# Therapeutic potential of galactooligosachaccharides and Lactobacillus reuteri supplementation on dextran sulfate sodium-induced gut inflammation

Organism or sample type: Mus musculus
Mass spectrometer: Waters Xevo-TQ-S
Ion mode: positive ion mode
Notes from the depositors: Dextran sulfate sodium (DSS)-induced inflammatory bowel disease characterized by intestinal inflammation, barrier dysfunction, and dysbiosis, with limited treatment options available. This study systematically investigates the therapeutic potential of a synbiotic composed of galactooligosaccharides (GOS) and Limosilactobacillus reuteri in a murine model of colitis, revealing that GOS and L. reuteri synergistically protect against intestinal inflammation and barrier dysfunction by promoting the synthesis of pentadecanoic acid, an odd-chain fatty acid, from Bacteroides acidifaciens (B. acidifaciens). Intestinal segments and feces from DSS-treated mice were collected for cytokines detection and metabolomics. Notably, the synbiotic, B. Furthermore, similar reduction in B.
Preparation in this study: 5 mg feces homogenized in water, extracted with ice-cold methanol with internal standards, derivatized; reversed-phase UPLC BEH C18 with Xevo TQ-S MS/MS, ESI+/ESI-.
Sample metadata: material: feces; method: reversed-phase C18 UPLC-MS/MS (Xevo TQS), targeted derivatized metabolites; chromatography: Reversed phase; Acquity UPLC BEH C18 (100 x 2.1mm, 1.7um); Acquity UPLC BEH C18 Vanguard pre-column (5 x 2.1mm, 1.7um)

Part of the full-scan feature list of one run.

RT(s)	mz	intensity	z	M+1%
183	265.010	3.2e5	-	-
185	317.100	7.6e5	-	-
186	383.200	2.8e4	-	-
188	376.970	1.7e5	-	-
189	318.100	5.6e4	-	-
189	356.100	2.9e4	-	-
189	304.700	8.0e6	-	-
191	353.200	2.4e4	-	-
191	287.100	8.7e3	-	-
191	131.900	1.1e4	-	-
192	265.010	1.1e8	-	-
193	397.200	4.6e4	-	-
196	317.100	5.3e6	-	-
197	403.100	1.5e5	-	-
197	306.100	1.4e6	-	-
198	175.190	3.7e4	-	-
200	131.900	1.5e4	-	-
200	383.200	1.9e4	-	-
201	397.200	5.7e4	-	-
201	356.100	2.0e4	-	-
201	376.970	3.4e3	-	-
203	318.100	3.1e4	-	-
204	356.100	1.7e4	-	-
205	265.020	2.0e4	-	-
206	306.100	1.4e5	-	-
206	376.970	5.4e4	-	-
206	397.200	1.4e4	-	-
206	131.900	1.1e4	-	-
210	356.100	1.5e4	-	-
211	265.020	3.6e4	-	-
212	287.100	5.1e4	-	-
213	317.100	4.5e4	-	-
214	353.200	1.8e5	-	-
214	383.200	1.7e4	-	-
216	376.970	9.2e3	-	-
218	356.100	1.6e4	-	-
219	317.100	2.6e4	-	-
219	318.100	4.2e4	-	-
219	397.200	2.6e4	-	-
219	403.100	1.6e4	-	-
